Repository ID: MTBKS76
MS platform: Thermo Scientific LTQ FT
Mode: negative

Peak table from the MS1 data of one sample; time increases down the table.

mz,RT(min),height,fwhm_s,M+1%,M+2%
541.179,9.73,5.9e3,10,-,-
335.135,9.73,5.5e3,12,-,-
423.151,9.76,1.2e4,12,13,-
378.098,9.76,5.4e3,10,-,-
446.987,9.80,9.1e3,49,-,-
576.128,9.80,7.2e3,48,28,-
357.090,9.91,1.7e4,69,12,-
345.083,10.14,1.3e4,61,16,-
660.400,10.14,9.5e3,64,-,-
323.135,10.14,5.3e3,15,-,-
491.142,10.14,5.0e3,12,-,-
875.329,10.19,2.4e4,66,38,11
348.103,10.19,2.2e4,55,-,-
299.078,10.19,6.3e3,54,-,-
697.173,10.23,7.3e3,15,27,-
659.397,10.27,2.6e4,68,-,-
463.147,10.31,2.9e4,12,17,-
416.091,10.31,8.0e3,43,15,-
286.950,10.31,7.0e3,41,12,65
531.135,10.31,5.3e3,10,-,-
1147.699,10.35,5.7e3,76,-,-
448.985,10.48,7.6e3,13,-,-
273.023,10.51,1.8e4,42,-,-
576.128,10.51,8.2e3,44,-,-
662.159,10.51,5.1e3,15,24,-
419.045,10.55,1.2e4,32,-,-
471.015,10.55,8.9e3,30,-,-
425.005,10.55,8.6e3,19,-,-
505.121,10.55,6.2e3,12,19,-
288.997,10.55,6.0e3,39,-,-
427.002,10.58,5.1e3,19,-,-
677.061,10.61,3.9e4,24,24,-
867.129,10.61,3.5e4,24,28,9
883.098,10.61,3.3e4,24,30,16
173.009,10.61,2.5e4,13,-,-
861.112,10.61,2.4e4,11,32,-
889.111,10.61,1.3e4,26,-,-
905.083,10.61,1.1e4,26,-,-
401.034,10.61,1.0e4,11,13,-
899.067,10.61,9.9e3,24,34,-
474.998,10.61,7.6e3,13,-,-
509.115,10.61,7.6e3,9,-,-
701.026,10.61,7.3e3,13,-,-
531.038,10.61,6.5e3,17,-,-
471.992,10.61,6.2e3,13,-,-
1111.126,10.61,6.1e3,11,47,-
563.133,10.61,5.9e3,16,-,-
663.060,10.61,4.8e3,22,-,-
303.012,10.61,4.7e3,24,-,-
554.146,10.64,2.2e4,21,24,-
1035.366,10.64,2.2e4,30,44,18
819.433,10.64,2.1e4,32,44,13
473.000,10.64,1.5e4,24,-,-
671.041,10.64,1.4e4,24,30,-
378.134,10.64,1.1e4,13,-,-
584.178,10.64,1.0e4,11,24,-
435.036,10.64,7.0e3,26,20,-
678.037,10.64,6.7e3,24,-,-
553.142,10.64,5.7e3,7,-,-
499.167,10.64,4.7e3,21,-,-
455.042,10.67,2.2e4,30,16,-
683.068,10.76,6.3e3,30,-,-
463.990,10.82,1.0e4,28,-,-
495.031,10.82,7.7e3,20,-,-
670.032,10.85,7.6e3,15,-,-
547.135,10.85,5.6e3,30,17,-
729.174,10.88,5.5e3,28,38,-
446.987,10.98,1.1e4,31,-,-
883.238,10.98,7.7e3,12,39,-
497.152,10.98,4.7e3,12,-,-
291.109,11.01,6.9e3,11,-,-
225.062,11.05,1.1e4,80,-,-
464.099,11.09,5.5e3,15,-,-
341.092,11.18,6.3e3,40,-,-
293.124,11.35,6.2e3,44,15,-
448.144,11.39,6.8e3,12,-,-
315.072,11.43,1.1e4,11,12,-
425.077,11.47,9.6e3,14,14,-
715.187,11.47,5.6e3,9,-,-
479.142,11.63,6.7e3,59,19,-
947.352,11.67,9.5e3,22,42,11
731.418,11.67,5.8e3,22,42,-
1217.715,11.67,5.1e3,22,88,31
417.105,11.76,1.8e4,12,18,-
599.163,11.80,2.7e4,9,29,-
519.048,11.80,2.4e4,12,23,59
367.065,11.80,1.7e4,12,13,-
648.189,11.80,1.7e4,12,33,-
413.071,11.80,1.4e4,12,14,-
335.054,11.80,1.1e4,12,15,35
389.110,11.80,4.9e3,12,-,-
464.157,11.84,1.4e4,12,24,-
232.059,11.91,6.4e3,14,-,-
294.030,11.91,5.2e3,14,-,-
530.110,11.95,8.3e3,13,23,-
677.196,12.00,1.5e4,10,34,-
523.132,12.13,8.8e3,92,23,-
685.185,12.27,5.7e3,14,31,-
432.073,12.49,1.9e4,11,16,-
549.148,12.54,9.0e3,14,29,-
307.130,12.73,8.4e3,13,13,-
495.080,12.73,4.8e3,13,-,-
341.092,12.77,4.0e4,15,11,5
409.080,12.77,5.8e3,13,-,-
635.225,12.81,5.2e3,13,-,-
727.197,12.81,4.8e3,13,26,-
345.120,12.85,3.6e4,15,16,-
339.130,12.85,2.7e4,12,12,-
361.112,12.85,2.0e4,15,13,-
513.095,12.85,1.3e4,15,20,62
335.099,12.85,1.2e4,15,15,-
587.258,12.85,1.2e4,12,31,-
642.236,12.85,9.4e3,15,38,-
413.107,12.85,6.3e3,15,17,-
535.077,12.85,5.5e3,15,19,61
593.247,12.85,5.5e3,9,-,-
519.084,12.85,5.4e3,12,20,49
609.239,12.85,5.3e3,9,32,-
329.101,12.85,4.9e3,15,-,-
443.178,13.06,5.5e3,13,-,-
351.130,13.10,4.9e3,19,15,-
416.091,13.15,1.0e4,472,-,-
611.185,13.20,1.0e4,14,26,-
477.163,13.29,6.7e3,11,-,-
317.088,13.34,2.7e4,60,15,2
584.110,13.34,1.0e4,14,27,-
505.158,13.34,7.2e3,14,19,-
581.049,13.38,5.1e3,60,26,60
429.066,13.43,6.4e3,55,17,-
533.153,13.47,5.3e3,13,-,-
261.008,13.65,1.2e4,13,-,-
293.125,13.69,5.1e3,18,-,-
411.144,13.73,8.9e3,12,18,-
359.099,13.77,1.7e4,14,15,-
568.074,13.77,6.0e3,478,-,-
381.081,13.77,4.8e3,14,-,-
479.142,13.81,1.9e4,14,20,-
597.292,13.81,1.6e4,12,27,-
591.120,13.81,1.2e4,14,20,-
565.282,13.81,8.9e3,12,29,23
749.275,13.81,8.6e3,12,36,55
551.287,13.81,5.1e3,12,-,-
669.191,13.85,1.3e4,14,33,-
249.125,13.89,1.4e4,12,13,-
288.947,14.06,7.0e3,432,-,-
697.174,14.14,1.4e4,13,23,6
825.306,14.18,4.7e3,13,-,-
515.142,14.36,5.2e3,11,-,-
659.186,14.45,5.3e3,24,33,-
535.168,14.49,1.5e4,13,24,-
371.136,14.49,9.9e3,60,-,-
848.233,14.49,4.9e3,14,37,-
790.282,14.63,1.6e4,11,31,9
836.288,14.63,5.4e3,13,48,-
403.162,14.67,2.5e4,16,15,-
329.089,14.67,1.1e4,16,15,-
390.135,14.67,1.0e4,16,14,-
723.165,14.80,1.7e4,12,29,-
581.049,14.80,1.7e4,15,23,59
407.084,14.80,8.7e3,15,18,-
351.130,14.80,7.0e3,12,10,-
361.078,14.80,5.7e3,15,-,-
745.147,14.80,5.4e3,12,-,-
457.067,14.80,5.4e3,15,-,-
429.066,14.84,2.0e4,15,17,-
710.190,14.84,9.4e3,15,35,-
603.031,14.84,5.8e3,15,23,60
394.173,14.96,1.1e4,15,14,-
451.219,14.96,8.5e3,18,23,-
399.101,14.96,6.4e3,44,13,-
820.292,15.05,9.9e3,13,39,11
866.300,15.05,4.7e3,13,47,-
716.190,15.09,7.1e3,13,-,-
263.114,15.14,4.8e3,16,-,-
1145.695,15.28,3.3e4,915,66,27
501.132,15.28,8.7e3,13,23,-
342.088,15.28,7.6e3,13,13,-
365.019,15.39,2.0e4,52,13,-
491.142,15.39,6.9e3,30,22,-
716.189,15.43,3.9e4,9,30,-
387.130,15.43,3.1e4,19,17,2
471.173,15.43,5.0e3,67,23,-
450.199,15.47,5.4e3,14,24,-
463.147,15.47,4.7e3,14,-,-
866.298,15.51,3.1e4,12,35,10
820.291,15.51,1.8e4,12,35,12
511.181,15.51,7.7e3,48,23,-
395.193,15.59,7.8e3,14,19,-
281.124,15.59,5.3e3,16,-,-
657.169,15.71,1.4e4,14,33,9
449.110,15.71,7.0e3,47,23,-
291.135,15.75,3.1e4,13,14,-
359.135,15.75,4.9e3,53,-,-
716.188,15.78,4.4e4,13,34,7
784.177,15.78,6.7e3,11,32,-
323.135,15.78,4.9e3,57,-,-
477.162,15.82,7.8e3,52,26,-
371.099,15.86,1.0e4,49,-,-
677.195,15.86,7.9e3,11,31,-
399.100,15.89,4.0e4,16,11,4
